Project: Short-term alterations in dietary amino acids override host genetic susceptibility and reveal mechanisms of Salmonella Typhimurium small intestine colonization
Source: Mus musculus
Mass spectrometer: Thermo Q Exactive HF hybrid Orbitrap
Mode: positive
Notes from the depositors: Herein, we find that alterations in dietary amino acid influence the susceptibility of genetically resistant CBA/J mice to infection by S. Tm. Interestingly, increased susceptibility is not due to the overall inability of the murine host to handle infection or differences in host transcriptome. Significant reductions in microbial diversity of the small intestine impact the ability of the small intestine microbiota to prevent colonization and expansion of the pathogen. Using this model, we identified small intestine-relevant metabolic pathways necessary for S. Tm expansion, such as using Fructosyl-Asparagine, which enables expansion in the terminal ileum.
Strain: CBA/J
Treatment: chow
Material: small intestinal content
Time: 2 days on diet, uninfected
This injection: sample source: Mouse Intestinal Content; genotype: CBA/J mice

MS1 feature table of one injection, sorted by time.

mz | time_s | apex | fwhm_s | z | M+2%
364.1962 | 76 | 1.3e6 | 5 | 1 | -
492.2800 | 76 | 8.5e5 | 7 | 1 | -
418.2431 | 76 | 7.5e5 | 7 | 1 | -
554.1756 | 76 | 6.9e5 | 4 | 1 | 24
476.2851 | 76 | 5.7e5 | 7 | - | -
404.2276 | 76 | 5.6e5 | 11 | - | -
316.1753 | 76 | 4.4e5 | 8 | - | -
330.2636 | 76 | 5.2e5 | 5 | - | -
434.2381 | 76 | 9.7e5 | 7 | 1 | -
346.2222 | 76 | 8.7e5 | 7 | 1 | -
350.2170 | 76 | 8.4e5 | 6 | - | -
248.1491 | 76 | 7.3e5 | 4 | - | -
322.1858 | 77 | 3.2e6 | 4 | - | -
339.0531 | 77 | 1.4e6 | 4 | 1 | -
304.1752 | 77 | 1.1e6 | 6 | - | -
99.0442 | 77 | 1.1e6 | 8 | - | -
288.1803 | 77 | 7.7e5 | 6 | - | -
390.2119 | 77 | 7.4e5 | 8 | - | -
302.1960 | 77 | 5.0e5 | 7 | - | -
550.3220 | 77 | 4.5e5 | 7 | - | -
420.2588 | 77 | 1.2e6 | 7 | - | -
494.2956 | 77 | 8.2e5 | 7 | 1 | -
510.2907 | 77 | 8.1e5 | 6 | - | -
432.2589 | 77 | 5.2e5 | 8 | - | -
420.2225 | 77 | 4.9e5 | 8 | - | -
367.2840 | 77 | 4.4e5 | 5 | - | -
318.1909 | 77 | 3.4e6 | 5 | 1 | -
408.2225 | 77 | 2.8e6 | 4 | 1 | -
109.1011 | 77 | 1.1e6 | 6 | - | -
396.2225 | 77 | 1.0e6 | 5 | 1 | -
337.2344 | 77 | 9.4e5 | 4 | 1 | -
508.2751 | 77 | 8.0e5 | 6 | 1 | -
502.3735 | 77 | 7.7e5 | 4 | 1 | -
359.2901 | 77 | 7.5e5 | 4 | - | -
506.2958 | 77 | 6.9e5 | 7 | - | -
356.0795 | 77 | 6.4e5 | 4 | - | -
482.2593 | 77 | 6.2e5 | 5 | - | -
450.2330 | 77 | 6.0e5 | 6 | - | -
374.2170 | 77 | 5.7e5 | 6 | - | -
195.1380 | 77 | 5.6e5 | 6 | - | -
478.2644 | 77 | 5.6e5 | 7 | - | -
458.3472 | 77 | 5.5e5 | 4 | - | -
336.3105 | 77 | 5.3e5 | 4 | - | -
181.1223 | 77 | 4.8e5 | 11 | - | -
404.2640 | 77 | 4.3e5 | 7 | - | -
293.2109 | 77 | 4.3e5 | 13 | - | -
414.3211 | 77 | 4.1e5 | 4 | - | -
404.2065 | 77 | 2.7e6 | 4 | 1 | 19
333.2996 | 77 | 2.0e6 | 4 | 1 | -
387.1799 | 77 | 1.9e6 | 4 | 1 | -
111.0803 | 77 | 1.5e6 | 7 | - | -
113.0595 | 77 | 1.3e6 | 6 | - | -
158.1540 | 77 | 1.2e6 | 4 | - | -
448.2538 | 77 | 1.2e6 | 6 | 1 | -
466.2645 | 77 | 1.1e6 | 5 | 1 | -
198.1852 | 77 | 1.1e6 | 4 | - | -
354.3363 | 77 | 8.4e5 | 4 | - | -
432.2377 | 77 | 7.8e5 | 4 | - | -
546.3998 | 77 | 7.4e5 | 5 | - | -
137.0961 | 77 | 7.3e5 | 9 | - | -
422.2381 | 77 | 6.7e5 | 9 | - | -
121.1011 | 77 | 6.6e5 | 11 | - | -
376.1963 | 77 | 6.6e5 | 7 | 1 | -
123.1167 | 77 | 6.5e5 | 6 | - | -
295.2266 | 77 | 6.2e5 | 6 | - | -
360.2013 | 77 | 5.3e5 | 6 | - | -
179.1067 | 77 | 5.0e5 | 10 | - | -
323.1893 | 77 | 5.0e5 | 4 | - | -
566.3168 | 77 | 5.0e5 | 7 | - | -
360.2377 | 77 | 4.9e5 | 7 | - | -
157.0859 | 77 | 4.4e5 | 6 | - | -
380.2276 | 78 | 2.2e6 | 5 | 1 | -
394.3525 | 78 | 1.7e6 | 4 | 1 | -
306.1909 | 78 | 1.5e6 | 4 | 1 | -
261.2212 | 78 | 1.1e6 | 4 | 1 | -
590.4260 | 78 | 8.0e5 | 5 | - | -
356.2792 | 78 | 5.5e5 | 5 | - | -
346.1858 | 78 | 4.6e5 | 7 | - | -
431.3840 | 78 | 4.2e5 | 5 | - | -
478.3007 | 78 | 4.1e5 | 7 | - | -
332.2792 | 78 | 1.7e6 | 4 | 1 | -
209.1536 | 78 | 8.6e5 | 5 | - | -
101.0598 | 78 | 6.9e5 | 11 | - | -
171.1015 | 78 | 5.7e5 | 7 | - | -
167.1067 | 78 | 4.6e5 | 7 | - | -
273.1695 | 78 | 4.1e5 | 4 | - | -
332.1702 | 78 | 4.1e5 | 9 | - | -
97.0650 | 78 | 2.1e6 | 11 | 1 | -
360.3105 | 78 | 1.5e6 | 4 | - | -
95.0857 | 78 | 1.4e6 | 8 | - | -
155.1066 | 78 | 7.4e5 | 7 | - | -
255.1589 | 78 | 6.8e5 | 5 | - | -
211.1692 | 78 | 4.2e5 | 5 | - | -
394.2070 | 78 | 4.2e5 | 9 | - | -
392.2275 | 79 | 2.4e6 | 6 | 1 | -
599.2863 | 79 | 1.0e6 | 5 | 1 | -
464.2489 | 79 | 6.7e5 | 8 | - | -
678.4782 | 79 | 5.7e5 | 5 | 1 | -
141.0910 | 79 | 5.3e5 | 11 | - | -
408.2588 | 79 | 4.9e5 | 6 | - | -
